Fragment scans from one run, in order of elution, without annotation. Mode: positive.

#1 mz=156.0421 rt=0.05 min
LARGE (>20%):
72.9375; 113.9638; 131.9743; 156.0423
MEDIUM (5-20%):
74.0966; 90.9478; 115.9640; 130.0631
SMALL (<5%):
84.0809; 108.9584; 110.0604; 114.9646; 132.9587; 150.9688

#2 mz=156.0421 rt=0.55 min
LARGE (>20%):
72.9374; 74.0967; 113.9638; 131.9744; 156.0423
MEDIUM (5-20%):
90.9478; 115.9643; 130.0630
SMALL (<5%):
86.0967; 96.9686; 114.9660; 126.9558; 132.9589; 133.9745

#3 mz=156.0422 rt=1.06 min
LARGE (>20%):
72.9375; 74.0967; 113.9639; 156.0423
MEDIUM (5-20%):
90.9479; 130.0631; 131.9745
SMALL (<5%):
58.0658; 74.9376; 95.0494; 112.0524; 115.9642; 132.9588; 133.9744

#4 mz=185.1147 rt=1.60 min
LARGE (>20%):
84.9598; 162.0073; 163.1151; 185.1151
MEDIUM (5-20%):
75.0264; 79.0212; 93.0369; 95.0159; 102.9704; 116.0024; 143.9968; 153.0549
SMALL (<5%):
86.0967; 145.1044

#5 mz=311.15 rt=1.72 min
LARGE (>20%):
311.1466
MEDIUM (5-20%):
59.0497; 98.0468; 169.0477; 293.1360
SMALL (<5%):
130.0008; 176.9293

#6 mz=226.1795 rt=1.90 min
LARGE (>20%):
81.0701; 83.0857; 95.0856; 97.1012; 107.0856; 163.1483; 180.1748; 226.1805
MEDIUM (5-20%):
67.0546; 69.0702; 93.0699; 100.0758; 121.1013; 181.1588

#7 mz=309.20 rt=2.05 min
LARGE (>20%):
309.2030
SMALL (<5%):
108.8736; 113.9645; 172.2233; 198.0213; 203.0302; 287.9138; 291.1930

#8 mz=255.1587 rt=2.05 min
LARGE (>20%):
195.1381
MEDIUM (5-20%):
57.0704; 95.0856; 109.1013; 137.0962; 139.0754; 149.1326; 151.1483; 167.1432; 196.1413; 255.1590
SMALL (<5%):
135.0806; 191.1431; 193.1590

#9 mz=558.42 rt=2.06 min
LARGE (>20%):
59.0496; 117.0909
MEDIUM (5-20%):
58.9609; 133.9700; 175.1331
SMALL (<5%):
86.0967; 89.0598; 113.9646; 115.0761; 115.9650; 120.0806; 449.2973

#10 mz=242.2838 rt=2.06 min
LARGE (>20%):
57.0704; 71.0859; 242.2844
MEDIUM (5-20%):
130.1589
SMALL (<5%):
85.1015; 97.1015

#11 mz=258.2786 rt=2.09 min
LARGE (>20%):
258.2794
MEDIUM (5-20%):
240.2691
SMALL (<5%):
57.0704; 58.0656; 64.9433; 69.0701; 72.0812; 83.0858; 90.0912; 109.0808; 114.9918; 121.1006

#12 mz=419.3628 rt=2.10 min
LARGE (>20%):
105.0702; 117.0701; 131.0857; 145.1011; 384.3260
MEDIUM (5-20%):
73.9365; 277.0506; 385.3290; 401.3512

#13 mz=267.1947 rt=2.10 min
LARGE (>20%):
81.0702; 91.0544; 93.0701; 95.0856; 123.0806; 249.1859; 267.1954
MEDIUM (5-20%):
57.0340; 69.0703; 85.0650; 107.0492; 109.0648; 121.1010; 133.1010

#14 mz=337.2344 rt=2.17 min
LARGE (>20%):
337.2354
SMALL (<5%):
57.0702; 66.0994; 69.0702; 81.0703; 109.1016; 123.9056; 279.1924

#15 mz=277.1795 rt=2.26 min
LARGE (>20%):
57.0704; 147.0442; 165.0549; 203.1067; 221.1178
MEDIUM (5-20%):
166.0579; 277.1778
SMALL (<5%):
235.1695; 259.1703

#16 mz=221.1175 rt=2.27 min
LARGE (>20%):
57.0704; 147.0443; 165.0549
MEDIUM (5-20%):
203.1067
SMALL (<5%):
119.0492; 148.0473

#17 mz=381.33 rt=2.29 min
LARGE (>20%):
145.0430; 381.3303
MEDIUM (5-20%):
129.0480; 353.8396; 363.3179; 365.2970
SMALL (<5%):
59.0496; 97.9132; 183.1086; 261.8776

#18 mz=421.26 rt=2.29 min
LARGE (>20%):
421.2569
MEDIUM (5-20%):
295.1517; 398.1119
SMALL (<5%):
63.9084; 126.0527; 146.9824; 318.2742

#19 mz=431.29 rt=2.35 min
LARGE (>20%):
311.2952; 413.2751
MEDIUM (5-20%):
312.2984; 414.2802; 431.2837

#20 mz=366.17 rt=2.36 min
LARGE (>20%):
325.1460; 343.1567
MEDIUM (5-20%):
193.8646; 323.1304; 344.1627
SMALL (<5%):
69.0620; 69.9263

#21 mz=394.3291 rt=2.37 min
LARGE (>20%):
394.3297
SMALL (<5%):
103.8759; 186.0193; 276.0951; 353.1782; 371.1883

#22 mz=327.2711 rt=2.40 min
LARGE (>20%):
95.0160; 310.3096
MEDIUM (5-20%):
77.0056; 263.8763
SMALL (<5%):
81.0702; 118.0318

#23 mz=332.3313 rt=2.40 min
LARGE (>20%):
91.0543; 240.2685; 332.3312
MEDIUM (5-20%):
58.0656
SMALL (<5%):
92.0576; 119.0854; 171.0147; 268.8706

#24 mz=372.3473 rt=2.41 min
LARGE (>20%):
55.0548; 57.0704; 69.0703; 71.0860; 81.0701; 83.0858; 95.0857; 97.1013; 109.1014; 111.1170; 123.1170; 283.2625; 319.3002; 372.3481

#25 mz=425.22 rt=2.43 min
LARGE (>20%):
365.1960; 425.2164
MEDIUM (5-20%):
76.1089; 109.9490; 157.9439; 377.8538

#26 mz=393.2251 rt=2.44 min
LARGE (>20%):
393.2241
SMALL (<5%):
120.8673; 123.8521; 144.9461; 206.0530; 289.7621; 324.9633

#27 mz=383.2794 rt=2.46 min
LARGE (>20%):
101.0599; 107.0856; 111.0442; 125.0962; 129.0547; 147.0654
MEDIUM (5-20%):
55.0548; 71.0860; 81.0701; 83.0492
SMALL (<5%):
57.0703; 126.0995

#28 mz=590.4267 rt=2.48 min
LARGE (>20%):
71.0859; 85.1013; 89.0599; 121.0650; 133.0862; 247.2056; 291.2321
MEDIUM (5-20%):
57.0704; 87.0443; 147.0801; 165.0909; 177.1120
SMALL (<5%):
149.0962; 209.1173

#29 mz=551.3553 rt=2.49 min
LARGE (>20%):
551.3557
SMALL (<5%):
66.8971; 66.9342; 248.8830; 445.4810; 465.2453

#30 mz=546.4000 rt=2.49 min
LARGE (>20%):
71.0860; 89.0599; 121.0649; 133.0861; 291.2320
MEDIUM (5-20%):
57.0704; 85.1013; 87.0444; 147.0807; 165.0913; 177.1120; 247.2062; 403.2333; 529.3735

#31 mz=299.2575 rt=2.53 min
LARGE (>20%):
51.9812; 55.0545; 57.0703; 71.0858; 83.0855; 95.0854; 97.1013; 101.0111; 178.1997; 257.2676; 282.2795

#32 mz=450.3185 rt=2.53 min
LARGE (>20%):
360.3232; 450.3188
SMALL (<5%):
89.0598; 207.0829; 222.8515; 446.1527

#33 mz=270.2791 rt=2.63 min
LARGE (>20%):
57.0704; 71.0859; 158.1541; 270.2794
SMALL (<5%):
69.0702; 227.9452

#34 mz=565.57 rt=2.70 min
LARGE (>20%):
281.2964; 282.2789; 299.3055; 309.3255; 310.3099
MEDIUM (5-20%):
50.9202; 54.9186; 95.0858; 198.2117; 245.0270; 308.8509; 327.3354; 469.4170

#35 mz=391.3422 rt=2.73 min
LARGE (>20%):
57.0704; 71.0859; 89.0599; 133.0858
MEDIUM (5-20%):
85.1013; 195.1231; 201.8707; 378.9483
SMALL (<5%):
73.0651

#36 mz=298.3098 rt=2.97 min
LARGE (>20%):
298.3106
MEDIUM (5-20%):
74.0604
SMALL (<5%):
56.9881; 108.0289; 115.9638

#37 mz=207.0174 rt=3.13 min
LARGE (>20%):
115.9642; 133.9748
MEDIUM (5-20%):
156.9908; 165.9911; 184.0017
SMALL (<5%):
116.9724

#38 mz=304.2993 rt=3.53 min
LARGE (>20%):
90.9768; 304.2997
MEDIUM (5-20%):
80.0498; 118.1416
SMALL (<5%):
102.9836

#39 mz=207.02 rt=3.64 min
LARGE (>20%):
115.9642; 133.9747
MEDIUM (5-20%):
116.9722; 156.9909; 165.9913; 184.0017

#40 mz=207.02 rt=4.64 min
LARGE (>20%):
115.9642; 133.9748
MEDIUM (5-20%):
156.9908; 165.9907; 184.0018
SMALL (<5%):
116.9725

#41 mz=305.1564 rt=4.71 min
LARGE (>20%):
305.1571
MEDIUM (5-20%):
80.0500; 90.9766
SMALL (<5%):
55.9013; 64.9781

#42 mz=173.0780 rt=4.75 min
LARGE (>20%):
173.0794
MEDIUM (5-20%):
130.0614; 149.9413

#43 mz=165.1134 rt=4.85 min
LARGE (>20%):
83.0606; 124.0870; 148.0870; 165.1138
MEDIUM (5-20%):
59.0609; 115.9641; 123.0917; 125.0711; 125.0822
SMALL (<5%):
66.0342; 107.0605; 113.9638; 147.0917; 149.0824

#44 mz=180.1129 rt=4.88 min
LARGE (>20%):
116.9721; 139.9881; 180.1130
MEDIUM (5-20%):
98.9614; 113.9639; 138.1026
SMALL (<5%):
57.9353; 97.0762; 121.0762; 139.0866; 139.0979; 148.9621; 162.1027; 163.0865

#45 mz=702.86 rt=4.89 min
LARGE (>20%):
90.9768; 158.9644; 226.9520
MEDIUM (5-20%):
362.9270
SMALL (<5%):
294.9394

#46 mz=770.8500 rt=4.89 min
LARGE (>20%):
90.9768; 158.9643; 226.9519
MEDIUM (5-20%):
362.9279
SMALL (<5%):
430.9156

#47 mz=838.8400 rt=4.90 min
LARGE (>20%):
90.9767; 158.9643; 226.9518
MEDIUM (5-20%):
294.9394; 362.9267; 430.9144

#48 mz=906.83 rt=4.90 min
LARGE (>20%):
90.9768; 158.9644; 226.9518
MEDIUM (5-20%):
362.9279; 430.9146

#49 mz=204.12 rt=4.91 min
LARGE (>20%):
113.9638; 131.9744
MEDIUM (5-20%):
72.9375; 154.9905
SMALL (<5%):
112.9667; 122.0714

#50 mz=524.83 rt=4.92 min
LARGE (>20%):
90.9767; 184.8890; 252.8767; 320.8631
MEDIUM (5-20%):
390.8289; 441.3951
SMALL (<5%):
106.9518; 158.9633; 259.2256; 457.3331

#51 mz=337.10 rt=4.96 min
LARGE (>20%):
204.8899; 214.8735; 218.8687; 219.8699; 308.8997; 326.9122; 337.1047
MEDIUM (5-20%):
51.9405; 64.9780; 80.9480; 258.8633; 272.8673; 276.8739; 309.9001

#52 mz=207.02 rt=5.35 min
LARGE (>20%):
115.9641; 133.9747
MEDIUM (5-20%):
116.9723; 156.9908; 165.9910; 184.0016

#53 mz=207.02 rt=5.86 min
LARGE (>20%):
115.9642; 133.9748
MEDIUM (5-20%):
116.9724; 156.9909; 165.9912; 184.0018

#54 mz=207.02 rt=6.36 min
LARGE (>20%):
115.9642; 133.9748
MEDIUM (5-20%):
156.9909; 165.9911; 184.0018
SMALL (<5%):
116.9725

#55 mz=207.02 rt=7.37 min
LARGE (>20%):
115.9642; 133.9747
MEDIUM (5-20%):
116.9719; 156.9907; 165.9911; 184.0017

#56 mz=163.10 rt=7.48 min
LARGE (>20%):
72.9374; 113.9638; 131.9743; 163.0978
MEDIUM (5-20%):
90.9477; 105.0336; 112.9666; 122.0714; 154.9901
SMALL (<5%):
71.9407; 108.9584; 121.9565

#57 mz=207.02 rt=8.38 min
LARGE (>20%):
115.9642; 133.9747
MEDIUM (5-20%):
116.9723; 156.9908; 165.9913; 184.0018

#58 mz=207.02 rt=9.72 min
LARGE (>20%):
115.9642; 133.9747
MEDIUM (5-20%):
156.9910; 165.9908; 184.0018
SMALL (<5%):
116.9722

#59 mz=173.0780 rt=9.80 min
LARGE (>20%):
173.0796
MEDIUM (5-20%):
149.9407
SMALL (<5%):
51.0023; 146.0714

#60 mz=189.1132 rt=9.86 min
LARGE (>20%):
148.0870; 172.0870; 189.1138
MEDIUM (5-20%):
107.0604; 147.0917
SMALL (<5%):
80.9480; 106.9048; 123.9643; 149.0708; 149.0825; 149.0940; 162.1029; 171.0917; 173.0827

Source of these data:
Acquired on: Q Exactive
Study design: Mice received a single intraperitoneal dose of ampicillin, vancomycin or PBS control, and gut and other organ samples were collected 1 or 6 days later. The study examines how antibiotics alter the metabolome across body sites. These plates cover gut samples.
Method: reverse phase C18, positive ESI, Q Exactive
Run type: blank
Project: ABX 3D Mouse Plates 1-16
Repository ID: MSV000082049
